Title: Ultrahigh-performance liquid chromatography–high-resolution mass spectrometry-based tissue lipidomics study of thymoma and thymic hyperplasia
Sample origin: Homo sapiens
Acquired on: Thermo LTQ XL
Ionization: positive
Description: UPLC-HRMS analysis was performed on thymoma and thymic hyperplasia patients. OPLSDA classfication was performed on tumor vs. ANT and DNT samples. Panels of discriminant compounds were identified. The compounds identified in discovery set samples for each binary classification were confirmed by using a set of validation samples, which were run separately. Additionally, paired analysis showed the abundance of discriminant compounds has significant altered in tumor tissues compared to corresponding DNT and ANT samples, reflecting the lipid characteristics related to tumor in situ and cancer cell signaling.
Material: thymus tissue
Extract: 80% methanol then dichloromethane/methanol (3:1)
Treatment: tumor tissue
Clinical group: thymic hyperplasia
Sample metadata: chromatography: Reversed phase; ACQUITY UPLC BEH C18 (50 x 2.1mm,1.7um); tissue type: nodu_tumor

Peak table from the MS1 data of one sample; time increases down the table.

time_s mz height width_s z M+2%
310 852.549 2.8e4 9 - -
310 273.494 2.8e4 8 - -
310 841.551 2.5e4 9 2 -
310 423.306 2.4e4 14 - -
310 795.514 2.2e4 14 - -
310 807.232 2.2e4 8 2 -
310 806.911 2.0e4 4 - -
310 806.851 2.0e4 11 1 -
310 848.050 1.9e4 6 - -
310 355.368 1.9e4 13 - -
310 1180.315 1.7e4 8 2 -
310 1143.818 1.7e4 4 - -
310 756.491 1.7e4 7 - -
310 806.974 1.7e4 7 - -
310 397.754 1.6e4 5 - -
310 147.113 1.6e4 4 - -
310 806.163 1.4e4 6 - -
311 428.388 4.2e4 8 1 -
311 806.863 3.5e4 6 2 -
311 201.771 3.2e4 9 - -
311 922.536 2.8e4 9 - -
311 766.575 2.7e4 10 1 -
311 434.324 2.7e4 11 - -
311 806.275 2.6e4 7 2 -
311 817.553 2.6e4 4 2 -
311 806.246 2.6e4 9 1 -
311 806.903 2.4e4 11 3 -
311 338.331 2.4e4 11 - -
311 806.218 1.9e4 4 - -
311 808.908 1.9e4 10 3 -
311 1193.825 1.9e4 8 - -
311 809.910 1.8e4 7 - -
311 430.376 1.7e4 25 - -
311 806.192 1.7e4 9 - -
311 806.940 1.6e4 11 - -
312 861.546 1.2e5 6 2 -
312 720.539 9.7e4 6 1 -
312 283.742 9.3e4 11 - -
312 201.645 9.0e4 10 2 -
312 698.557 4.9e4 6 1 -
312 807.705 4.4e4 9 - -
312 806.350 4.0e4 6 3 -
312 201.896 4.0e4 11 - -
312 806.302 4.0e4 8 2 -
312 804.561 3.8e4 5 - -
312 962.529 3.0e4 11 1 -
312 799.824 2.9e4 11 - -
312 807.791 2.8e4 7 - -
312 807.396 2.3e4 7 3 -
312 806.234 2.2e4 6 - -
312 800.538 2.1e4 9 2 -
312 894.541 2.1e4 8 - -
312 806.285 2.0e4 11 2 -
312 806.257 1.9e4 10 - -
312 807.005 1.8e4 5 3 -
312 799.963 1.6e4 8 - -
312 885.537 1.6e4 7 - -
312 806.927 1.6e4 11 2 -
312 806.985 1.6e4 11 3 -
312 850.544 1.5e4 10 2 -
312 198.165 1.5e4 11 - -
312 199.963 1.5e4 8 - -
312 883.530 1.5e4 5 - -
312 807.843 1.5e4 8 - -
312 1156.321 1.4e4 10 - -
313 778.537 1.2e5 9 1 -
313 198.085 7.7e4 9 - -
313 199.959 5.1e4 5 - -
313 830.589 4.3e4 8 - -
313 990.525 3.8e4 7 1 -
313 807.411 3.7e4 9 2 -
313 429.495 3.1e4 10 - -
313 807.439 3.0e4 12 3 -
313 837.040 3.0e4 5 - -
313 1193.328 2.7e4 6 - -
313 806.878 2.7e4 8 2 -
313 806.337 2.7e4 8 2 -
313 489.751 2.5e4 8 - -
313 806.314 2.5e4 9 2 -
313 966.359 2.4e4 11 - -
313 807.716 2.3e4 15 - -
313 818.567 2.3e4 9 1 -
313 618.472 2.1e4 10 - -
313 794.512 1.9e4 11 - -
313 806.182 1.8e4 9 1 -
313 807.092 1.8e4 5 3 -
313 806.205 1.8e4 11 - -
313 813.265 1.7e4 7 - -
313 807.824 1.4e4 9 - -
314 806.479 9.2e4 10 1 -
314 806.674 6.8e4 11 1 -
314 806.703 4.9e4 10 1 -
314 806.325 3.2e4 9 2 -
314 806.358 2.8e4 12 1 -
314 806.264 2.5e4 4 - -
314 360.323 2.5e4 14 - -
314 784.566 2.3e4 6 - -
315 848.539 2.8e4 9 - -
315 816.588 2.2e4 9 1 -
315 806.963 2.0e4 7 3 -
315 863.038 1.9e4 7 - -
315 1189.906 1.5e4 11 - -
315 812.535 1.5e4 4 - -
316 802.537 1.4e5 7 1 -
316 780.581 1.0e5 10 1 -
316 780.524 1.0e5 10 1 -
316 738.507 5.3e4 7 1 -
316 818.506 3.1e4 8 1 -
316 807.732 1.9e4 11 - -
317 576.496 3.8e4 7 - -
317 766.538 3.2e4 11 1 -
317 429.373 5.9e4 31 - -
317 807.515 5.4e4 5 - -
317 790.574 4.3e4 7 - -
317 840.573 4.2e4 11 1 -
317 199.954 3.1e4 4 - -
317 584.561 3.0e4 9 - -
317 195.141 2.2e4 10 - -
317 756.504 2.1e4 13 - -
318 198.079 3.8e4 8 - -
318 781.622 2.4e4 4 - -
318 781.485 2.1e4 6 - -
318 807.667 2.1e4 4 - -
318 756.620 1.8e4 15 - -
319 780.467 1.4e4 8 - -
319 554.514 1.4e4 7 - -
320 781.528 3.8e4 6 - -
320 806.480 3.1e4 7 - -
320 814.572 2.0e4 7 1 -
321 756.524 3.6e4 9 1 -
321 711.540 2.3e4 12 - -
321 721.585 2.2e4 4 - -
323 692.522 4.2e4 7 1 -
323 738.543 2.0e4 8 1 -
324 807.543 4.2e4 13 - -
325 780.524 2.5e4 6 - -
325 782.643 7.5e4 12 1 -
325 782.491 7.0e4 11 1 -
325 756.579 6.6e4 27 - -
325 782.464 5.0e4 5 - -
325 782.709 3.2e4 14 1 -
325 783.679 2.4e4 10 - -
325 199.956 2.4e4 12 - -
325 807.525 2.3e4 6 - -
325 782.263 2.1e4 7 - -
325 783.731 2.1e4 7 - -
325 782.298 1.8e4 7 2 -
325 782.322 1.5e4 13 2 -
326 783.525 5.0e4 9 1 -
326 784.602 4.3e4 7 - -
326 1194.331 2.8e4 5 1 76
326 784.613 2.6e4 12 2 -
326 782.313 1.5e4 19 2 -
326 195.770 1.5e4 9 - -
327 820.523 1.5e5 7 1 11
327 195.645 4.8e4 14 2 -
327 198.080 4.5e4 13 - -
327 783.656 3.8e4 8 - -
327 779.541 2.6e4 8 - -
327 195.896 2.5e4 13 - -
327 782.850 2.2e4 9 - -
327 782.222 2.1e4 4 2 -
327 782.338 1.9e4 12 - -
327 783.686 1.8e4 8 - -
327 782.913 1.7e4 5 2 -
327 410.761 1.7e4 5 2 -
328 664.526 2.7e4 9 1 -
328 794.508 2.1e4 12 1 -
328 898.537 1.9e4 11 1 -
328 783.486 1.8e4 13 - -
328 799.823 1.8e4 35 - -
329 782.635 9.8e4 10 1 17
329 782.623 9.3e4 11 - -
329 782.514 8.9e4 9 1 31
329 756.516 3.1e4 7 - -
329 832.541 2.3e4 17 - -
329 757.593 1.9e4 12 - -
329 782.277 1.8e4 10 - -
329 782.810 1.7e4 9 1 -
329 782.330 1.6e4 12 1 -
330 783.549 9.5e4 8 1 -
330 786.580 5.3e4 12 - -
330 854.565 4.6e4 11 - -
330 782.660 3.8e4 12 1 -
330 782.385 2.3e4 15 3 -
330 384.337 1.5e4 8 - -
331 782.395 2.7e4 12 3 -
331 870.540 2.1e4 12 - -
331 782.358 1.9e4 12 2 -
331 782.368 1.8e4 12 2 -
331 130.159 1.7e4 21 - -
331 783.696 1.6e4 12 - -
332 782.667 4.9e4 15 1 -
332 756.534 4.0e4 8 - -
332 782.479 3.6e4 12 - -
332 756.598 3.0e4 11 - -
332 810.599 2.5e4 18 - -
332 807.620 2.2e4 10 - -
332 783.467 2.0e4 16 - -
332 782.783 1.5e4 12 - -
